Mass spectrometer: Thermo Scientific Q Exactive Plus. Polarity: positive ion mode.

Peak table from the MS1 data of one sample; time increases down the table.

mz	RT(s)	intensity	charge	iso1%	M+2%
342.2488	437	5.5e5	1	15	-
291.0976	438	1.0e6	1	16	-
320.1993	438	9.2e5	2	30	-
311.6859	438	6.9e5	2	28	-
303.1726	438	5.9e5	2	25	-
89.0598	438	5.5e5	-	-	-
356.2279	439	6.2e5	-	-	-
307.1653	440	9.9e5	1	17	-
365.2333	440	9.7e5	2	32	-
605.3379	440	9.6e5	1	28	7
650.3956	440	7.0e5	1	28	-
350.2075	440	5.6e5	1	15	-
636.3439	442	9.3e5	1	28	7
490.3220	443	5.6e5	1	23	-
207.0653	443	2.8e6	1	11	-
225.0759	443	1.1e6	1	11	-
188.1282	443	1.0e6	1	10	-
318.1824	443	5.9e5	1	17	-
356.1916	444	6.9e5	1	13	-
635.3847	445	3.4e6	1	31	7
680.4424	445	1.6e6	1	33	8
460.3115	446	6.6e5	1	28	-
89.0597	446	6.0e5	-	-	-
316.1807	447	1.1e6	2	32	-
324.6938	447	5.6e5	2	25	-
487.2747	447	9.7e5	1	22	-
188.0707	449	1.0e6	1	11	-
130.0651	449	1.0e6	-	-	-
578.3743	449	8.8e5	1	29	-
160.0758	449	8.4e5	1	10	-
518.2803	449	6.5e5	-	-	-
88.0758	450	3.3e6	-	-	-
251.1854	450	3.0e6	1	12	-
296.2433	450	7.7e5	1	15	-
131.0856	450	7.5e5	-	-	-
350.2074	450	5.5e5	1	18	-
342.2123	451	4.0e6	1	7	-
387.2462	451	1.1e6	2	37	-
247.1079	452	7.0e5	1	14	-
333.6990	453	2.7e6	2	28	-
325.1858	453	1.9e6	2	33	-
342.7140	453	1.2e6	-	-	-
649.3639	453	5.6e5	1	33	-
307.1653	454	1.3e6	1	17	-
474.2907	454	6.3e5	1	21	-
680.3697	454	8.7e5	1	35	8
371.2514	456	2.9e6	2	35	-
724.4687	456	1.6e6	1	33	9
319.1653	456	6.9e5	-	-	-
89.0597	456	6.2e5	-	-	-
362.7380	456	5.8e5	2	29	-
359.7134	456	5.6e5	2	40	-
679.4109	457	1.7e6	1	36	10
386.2749	457	6.2e5	1	19	-
376.2231	457	5.7e5	1	16	-
338.1937	458	1.3e6	2	37	-
346.7071	458	9.2e5	2	31	-
534.3481	458	5.5e5	1	23	-
188.1283	459	1.7e6	1	10	-
659.3561	460	1.1e6	2	71	-
710.4166	461	3.4e6	1	33	-
299.1127	461	2.8e6	1	16	-
237.0759	461	1.1e6	1	12	-
321.0947	461	1.0e6	1	16	-
622.4007	461	6.7e5	1	28	-
409.2594	462	1.1e6	2	40	-
316.1393	462	8.0e5	1	14	-
531.3009	462	7.9e5	1	25	-
344.1706	462	6.6e5	1	13	-
193.0496	462	6.4e5	1	10	-
615.8399	462	5.3e5	2	69	-
355.7122	464	4.7e6	2	33	-
347.1990	464	2.7e6	2	34	-
337.1758	464	2.5e6	1	18	-
378.2408	464	8.2e5	2	34	-
182.0812	464	7.1e5	-	-	-
164.0707	464	5.4e5	-	-	-
371.2155	466	9.1e5	2	38	-
724.3957	466	6.5e5	1	30	-
393.2641	467	3.9e6	2	37	-
723.4367	467	1.1e6	1	30	-
384.7510	467	6.4e5	2	28	-
768.4945	468	1.1e6	1	35	-
381.7265	468	6.8e5	-	-	-
400.2177	468	6.7e5	1	14	-
360.2066	469	1.8e6	2	34	-
368.7199	469	1.0e6	2	29	-
562.3067	469	6.8e5	1	24	-
518.3167	469	5.3e5	1	21	-
424.1898	470	1.8e6	1	23	-
303.1704	470	1.0e6	1	17	-
431.2723	471	1.1e6	2	41	-
253.1509	472	1.2e6	2	25	-
754.4426	472	2.0e6	1	35	9
375.2616	473	1.0e6	2	43	-
430.3010	473	5.5e5	1	21	-
369.2120	475	3.0e6	2	34	-
400.2539	475	1.6e6	2	32	-
575.3270	476	9.2e5	1	30	-
307.1652	476	6.2e5	1	16	-
